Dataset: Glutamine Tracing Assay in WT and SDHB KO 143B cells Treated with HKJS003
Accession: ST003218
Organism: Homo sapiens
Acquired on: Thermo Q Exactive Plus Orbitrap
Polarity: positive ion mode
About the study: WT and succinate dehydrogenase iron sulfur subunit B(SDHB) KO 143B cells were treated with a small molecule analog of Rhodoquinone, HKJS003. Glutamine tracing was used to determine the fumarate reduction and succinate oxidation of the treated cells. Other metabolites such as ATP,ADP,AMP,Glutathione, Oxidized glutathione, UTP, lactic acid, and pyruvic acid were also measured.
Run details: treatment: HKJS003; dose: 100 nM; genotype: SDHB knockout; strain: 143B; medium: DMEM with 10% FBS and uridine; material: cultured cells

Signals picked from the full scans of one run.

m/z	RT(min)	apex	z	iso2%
73.076	6.82	8.2e4	-	-
132.056	6.82	8.1e4	-	-
220.037	6.82	7.9e4	-	-
445.165	6.82	6.0e4	-	-
208.133	6.82	5.6e4	-	-
134.064	6.82	5.1e4	-	-
169.134	6.82	5.1e4	-	-
155.118	6.82	5.1e4	-	-
280.162	6.82	5.0e4	-	-
82.014	6.82	4.9e4	-	-
522.170	6.82	4.8e4	-	-
133.101	6.82	4.7e4	-	-
332.175	6.82	4.7e4	-	-
245.150	6.82	4.6e4	-	-
566.147	6.82	4.4e4	-	-
320.054	6.82	4.3e4	-	-
178.036	6.82	4.1e4	-	-
188.129	6.82	3.5e4	-	-
189.123	6.84	3.7e5	-	-
204.063	6.84	3.4e5	-	-
97.077	6.84	3.1e5	-	-
163.054	6.84	1.5e5	-	-
191.130	6.84	1.3e5	-	-
163.111	6.84	1.3e5	-	-
137.060	6.84	1.1e5	-	-
416.374	6.84	1.0e5	-	-
192.074	6.84	1.0e5	-	-
144.066	6.84	8.7e4	-	-
267.072	6.84	8.6e4	-	-
632.157	6.84	8.4e4	-	-
124.089	6.84	8.3e4	-	-
405.200	6.84	6.9e4	-	-
297.242	6.84	6.6e4	-	-
168.978	6.84	6.6e4	-	-
273.090	6.84	5.4e4	-	-
103.087	6.84	5.1e4	-	-
174.149	6.84	5.0e4	-	-
138.055	6.84	4.7e4	-	-
211.105	6.86	2.3e5	-	-
223.108	6.86	1.7e5	-	-
164.071	6.86	1.4e5	-	-
132.081	6.86	1.3e5	-	-
160.097	6.86	8.4e4	-	-
445.075	6.86	7.0e4	-	-
116.127	6.86	6.6e4	-	-
213.112	6.86	6.2e4	-	-
393.206	6.86	5.9e4	-	-
227.079	6.86	5.7e4	-	-
106.066	6.86	5.2e4	-	-
275.104	6.86	4.3e4	-	-
232.170	6.86	3.9e4	-	-
429.101	6.89	2.4e5	1	-
142.948	6.89	8.1e4	-	-
193.095	6.89	7.9e4	-	-
103.055	6.89	7.3e4	-	-
126.103	6.89	6.8e4	-	-
260.059	6.89	6.6e4	-	-
117.077	6.89	6.5e4	-	-
133.061	6.89	5.9e4	-	-
138.092	6.89	5.5e4	-	-
171.138	6.89	5.0e4	-	-
371.240	6.89	4.8e4	-	-
142.159	6.89	4.6e4	-	-
112.051	6.89	4.1e4	-	-
685.203	6.89	3.6e4	-	-
241.155	6.91	2.8e5	1	-
242.019	6.91	2.2e5	-	-
121.065	6.91	2.1e5	-	-
437.133	6.91	1.6e5	-	-
160.076	6.91	8.4e4	-	-
206.081	6.91	7.5e4	-	-
426.151	6.91	6.4e4	-	-
109.065	6.91	5.6e4	-	-
385.178	6.91	4.9e4	-	-
154.134	6.91	4.6e4	-	-
96.064	6.91	4.1e4	-	-
588.181	6.91	3.5e4	-	-
138.103	6.91	3.4e4	-	-
211.200	6.94	2.0e5	-	-
183.079	6.94	2.0e5	-	-
286.104	6.94	1.1e5	-	-
407.106	6.94	8.8e4	-	-
107.049	6.94	6.8e4	-	-
225.125	6.94	6.3e4	-	-
273.108	6.94	4.4e4	-	-
169.097	6.94	4.0e4	-	-
127.123	6.94	2.9e4	-	-
129.139	6.96	2.6e5	-	-
225.173	6.96	1.7e5	-	-
112.113	6.96	1.7e5	-	-
143.082	6.96	1.0e5	-	-
260.197	6.96	6.6e4	-	-
152.071	6.96	5.9e4	-	-
300.202	6.96	5.0e4	-	-
230.114	6.96	4.5e4	-	-
314.269	6.96	3.7e4	-	-
168.123	6.96	3.6e4	-	-
313.176	6.96	3.0e4	-	-
105.070	6.96	2.8e4	-	-
122.081	6.98	3.5e5	-	-
288.203	6.98	1.3e5	-	-
285.070	6.98	6.1e4	-	-
83.086	6.98	5.6e4	-	-
105.063	6.98	3.4e4	-	-
702.536	6.98	2.5e4	-	-
248.027	7.01	2.7e5	-	-
225.131	7.01	1.7e5	-	-
141.051	7.01	7.4e4	-	-
118.091	7.01	6.9e4	-	-
158.165	7.01	6.7e4	-	-
117.139	7.01	5.6e4	-	-
109.102	7.01	5.5e4	-	-
284.036	7.01	4.4e4	-	-
138.066	7.01	3.6e4	-	-
288.020	7.01	2.8e4	-	-
127.074	7.01	2.2e4	-	-
146.081	7.03	2.3e5	-	-
264.001	7.03	6.9e4	-	-
82.066	7.03	6.6e4	-	-
101.071	7.03	5.3e4	-	-
343.234	7.03	4.4e4	-	-
97.992	7.03	4.3e4	-	-
161.092	7.03	4.3e4	-	-
139.988	7.03	4.1e4	-	-
614.484	7.03	3.8e4	-	-
97.040	7.03	3.3e4	-	-
160.153	7.03	2.6e4	-	-
332.009	7.06	3.8e4	-	-
276.144	7.06	3.6e4	-	-
377.229	7.06	3.2e4	-	-
104.037	7.06	3.0e4	-	-
164.067	7.08	3.7e5	-	-
229.155	7.08	2.4e5	-	-
212.033	7.08	6.3e4	-	-
166.065	7.08	5.2e4	-	-
234.918	7.08	4.8e4	-	-
120.973	7.08	4.7e4	-	-
172.035	7.08	4.7e4	-	-
130.154	7.08	4.6e4	-	-
81.070	7.08	4.0e4	-	-
153.041	7.08	3.0e4	-	-
105.070	7.08	3.0e4	-	-
420.332	7.08	2.9e4	-	-
202.108	7.08	2.9e4	-	-
215.077	7.08	2.6e4	-	-
144.928	7.11	2.5e5	-	-
154.990	7.11	2.4e5	-	-
158.986	7.11	9.0e4	-	-
146.093	7.11	7.0e4	-	-
122.007	7.11	5.7e4	-	-
186.944	7.11	5.2e4	-	-
151.035	7.11	4.9e4	-	-
145.170	7.11	4.6e4	-	-
168.946	7.11	4.4e4	-	-
160.902	7.11	3.5e4	-	-
658.510	7.11	3.4e4	-	-
163.123	7.11	3.2e4	-	-
264.125	7.11	3.0e4	-	-
188.130	7.11	2.7e4	-	-
371.113	7.13	4.3e4	-	-
291.146	7.13	4.0e4	-	-
166.975	7.13	3.8e4	-	-
123.081	7.13	2.8e4	-	-
610.185	7.13	2.7e4	-	-
147.162	7.13	2.6e4	-	-
70.066	7.15	3.1e5	-	-
199.015	7.15	1.3e5	-	-
139.018	7.15	1.2e5	-	-
181.009	7.15	7.8e4	-	-
78.956	7.15	6.1e4	-	-
220.925	7.15	4.7e4	-	-
151.087	7.15	4.3e4	-	-
244.079	7.15	3.7e4	-	-
277.117	7.15	3.2e4	-	-
162.104	7.18	5.5e4	-	-
192.138	7.18	4.1e4	-	-
130.123	7.18	3.9e4	-	-
168.139	7.18	3.6e4	-	-
209.154	7.18	3.4e4	-	-
324.217	7.18	3.3e4	-	-
99.100	7.18	3.2e4	-	-
72.045	7.18	3.2e4	-	-
383.218	7.18	3.1e4	-	-
344.134	7.20	6.9e4	-	-
165.051	7.20	6.0e4	-	-
810.133	7.20	5.4e4	-	-
177.051	7.20	4.9e4	-	-
339.264	7.20	4.5e4	-	-
223.169	7.20	4.1e4	-	-
190.050	7.20	3.8e4	-	-
177.001	7.20	3.4e4	-	-
101.108	7.23	2.9e5	-	-
178.109	7.23	1.2e5	-	-
163.110	7.23	1.1e5	-	-
684.203	7.23	6.2e4	-	-
85.077	7.23	5.4e4	-	-
294.033	7.23	4.4e4	-	-
174.089	7.23	4.0e4	-	-
576.466	7.23	3.7e4	-	-
133.080	7.23	2.7e4	-	-
183.161	7.23	2.5e4	-	-
263.082	7.23	2.3e4	-	-
70.066	7.25	3.0e5	-	-
242.103	7.25	1.2e5	1	-
284.197	7.25	1.2e5	-	-
251.140	7.25	9.8e4	-	-
256.119	7.25	7.2e4	-	-
536.374	7.25	4.8e4	-	-
708.512	7.25	4.3e4	-	-
417.377	7.25	4.2e4	-	-
154.098	7.25	4.0e4	-	-
215.984	7.25	3.7e4	-	-
87.056	7.25	3.4e4	-	-
89.060	7.25	3.3e4	-	-
161.038	7.25	2.5e4	-	-
170.154	7.25	2.3e4	-	-
197.090	7.27	3.3e5	-	-
80.948	7.27	3.0e5	-	-
274.187	7.27	1.8e5	1	-
82.945	7.27	1.1e5	-	-
292.036	7.27	1.1e5	-	-
255.135	7.27	9.2e4	-	-
112.076	7.27	8.8e4	-	-
179.106	7.27	8.3e4	-	-
213.124	7.27	7.3e4	-	-
219.072	7.27	4.8e4	-	-
280.043	7.27	4.6e4	-	-
132.166	7.27	3.8e4	-	-
264.085	7.27	3.7e4	-	-
349.994	7.27	3.3e4	-	-
368.425	7.27	3.3e4	-	-
117.111	7.27	2.7e4	-	-
95.061	7.30	2.6e5	-	-
147.022	7.30	9.4e4	-	-
428.276	7.30	8.6e4	-	-
385.129	7.30	8.6e4	-	-
105.045	7.30	8.0e4	-	-
244.129	7.30	5.0e4	-	-
213.064	7.30	4.7e4	-	-
131.156	7.30	3.4e4	-	-
210.017	7.32	3.7e5	-	-
123.056	7.32	3.1e5	-	-
198.089	7.32	2.1e5	-	-
75.027	7.32	8.6e4	-	-
204.009	7.32	7.7e4	-	-
225.991	7.32	6.5e4	-	-
219.027	7.32	5.2e4	-	-
267.976	7.32	4.3e4	-	-
130.163	7.32	3.7e4	-	-
167.052	7.32	2.9e4	-	-
180.067	7.32	2.4e4	-	-
70.066	7.35	3.1e5	-	-
74.024	7.35	1.0e5	-	-
102.055	7.35	1.0e5	-	-
96.922	7.35	8.3e4	-	-
257.154	7.35	6.0e4	-	-
121.975	7.35	5.5e4	-	-
169.170	7.35	4.7e4	-	-
414.178	7.35	4.3e4	-	-
104.024	7.35	2.9e4	-	-
193.095	7.35	2.7e4	-	-
286.130	7.37	3.2e5	-	-
214.099	7.37	1.0e5	-	-
279.119	7.37	7.7e4	-	-
247.129	7.37	7.4e4	-	-
85.029	7.37	4.5e4	-	-
147.078	7.37	4.3e4	-	-
348.980	7.37	3.8e4	-	-
138.907	7.37	3.6e4	-	-
168.069	7.37	3.5e4	-	-
114.105	7.37	2.9e4	-	-
237.196	7.37	2.7e4	-	-
89.073	7.37	2.6e4	-	-
610.184	7.37	2.5e4	-	-
291.022	7.40	2.8e5	-	-
148.097	7.40	2.3e5	-	-
253.143	7.40	7.0e4	-	-
224.113	7.40	6.4e4	-	-
118.082	7.40	5.5e4	-	-
306.996	7.40	5.1e4	-	-
614.484	7.40	4.7e4	-	-
285.014	7.40	4.6e4	-	-
383.218	7.40	3.7e4	-	-
83.086	7.40	3.5e4	-	-
234.185	7.40	3.5e4	-	-
198.965	7.40	3.4e4	-	-
126.103	7.40	3.3e4	-	-
208.120	7.40	3.0e4	-	-
126.077	7.40	2.9e4	-	-
184.133	7.40	2.5e4	-	-
113.060	7.40	2.5e4	-	-
344.091	7.42	2.0e5	-	-
203.103	7.42	1.2e5	-	-
300.166	7.42	9.9e4	-	-
143.045	7.42	6.9e4	-	-
209.104	7.42	6.1e4	-	-
277.089	7.42	5.4e4	-	-
97.040	7.42	4.2e4	-	-
380.112	7.42	3.7e4	-	-
209.117	7.42	3.4e4	-	-
313.176	7.42	3.3e4	-	-
141.066	7.42	2.7e4	-	-
70.066	7.44	2.9e5	-	-
98.985	7.44	2.1e5	-	-
292.116	7.44	1.8e5	-	-
173.021	7.44	1.5e5	-	-
140.011	7.44	1.4e5	-	-
205.068	7.44	1.0e5	-	-
213.094	7.44	7.3e4	-	-
246.181	7.44	6.0e4	-	-
325.035	7.44	5.9e4	-	-
406.132	7.44	4.9e4	-	-
136.112	7.44	3.7e4	-	-
685.204	7.44	3.5e4	-	-
184.030	7.44	3.5e4	-	-
227.164	7.44	3.3e4	-	-
283.175	7.44	2.4e4	-	-
254.069	7.47	1.4e5	-	-
212.106	7.47	9.2e4	-	-
216.087	7.47	7.2e4	-	-
164.930	7.47	5.4e4	-	-
429.208	7.47	5.3e4	-	-
255.108	7.47	4.8e4	-	-
272.134	7.47	4.4e4	-	-
215.095	7.49	5.3e4	-	-
251.201	7.49	2.9e4	-	-
93.055	7.49	2.2e4	-	-
313.108	7.52	1.7e5	-	-
314.105	7.52	1.1e5	-	-
222.116	7.52	9.0e4	-	-
222.098	7.52	8.2e4	-	-
130.154	7.52	3.8e4	-	-
79.229	7.52	3.0e4	-	-
204.087	7.54	1.4e5	-	-
366.140	7.54	6.7e4	-	-
186.076	7.54	6.4e4	-	-
212.104	7.54	5.8e4	-	-
94.046	7.54	4.8e4	-	-
129.055	7.54	4.3e4	-	-
163.112	7.54	3.2e4	-	-
234.109	7.54	2.6e4	-	-
104.037	7.54	2.3e4	-	-
384.150	7.56	1.1e5	-	-
87.092	7.56	1.0e5	-	-
91.055	7.56	9.7e4	-	-
138.055	7.56	9.4e4	-	-
264.108	7.56	7.1e4	-	-
304.087	7.56	6.7e4	-	-
287.060	7.56	6.2e4	-	-
188.129	7.56	2.9e4	-	-
71.069	7.56	2.2e4	-	-
200.201	7.56	2.1e4	-	-
212.087	7.59	8.3e4	-	-
79.007	7.59	5.4e4	-	-
212.081	7.59	4.3e4	-	-
152.983	7.59	3.8e4	-	-
500.054	7.59	3.4e4	-	-
232.170	7.59	3.0e4	-	-
111.044	7.59	2.5e4	-	-
607.061	7.61	1.3e5	-	-
289.041	7.61	7.9e4	-	-
741.098	7.61	5.6e4	-	-
196.007	7.61	4.5e4	-	-
743.095	7.61	4.3e4	-	-
556.055	7.61	4.2e4	-	-
611.056	7.61	3.9e4	-	-
234.040	7.61	3.0e4	-	-
131.165	7.61	2.2e4	-	-
395.048	7.64	1.7e5	-	-
707.076	7.64	1.7e5	-	-
136.079	7.64	1.2e5	-	-
344.041	7.64	7.6e4	-	-
79.451	7.64	6.5e4	-	-
662.061	7.64	6.2e4	-	-
445.054	7.64	4.3e4	-	-
337.051	7.64	3.8e4	-	-
196.133	7.64	3.1e4	-	-
105.063	7.64	2.4e4	-	-
179.041	7.66	4.1e5	-	-
393.051	7.66	3.5e5	-	-
391.054	7.66	3.5e5	-	-
342.044	7.66	3.4e5	-	-
503.051	7.66	2.9e5	-	-
442.060	7.66	2.7e5	-	-
287.044	7.66	2.7e5	-	-
283.050	7.66	2.5e5	-	-
450.048	7.66	2.4e5	-	-
495.063	7.66	2.1e5	-	-
552.060	7.66	1.5e5	1	69
721.055	7.66	1.4e5	-	-
605.063	7.66	1.2e5	-	-
181.038	7.66	1.2e5	-	-
658.066	7.66	1.1e5	-	-
660.063	7.66	1.1e5	-	-
505.048	7.66	1.1e5	-	-
603.066	7.66	7.8e4	-	-
79.229	7.66	7.7e4	-	-
609.058	7.66	7.2e4	-	-
550.063	7.66	7.0e4	1	-
452.045	7.66	6.9e4	-	-
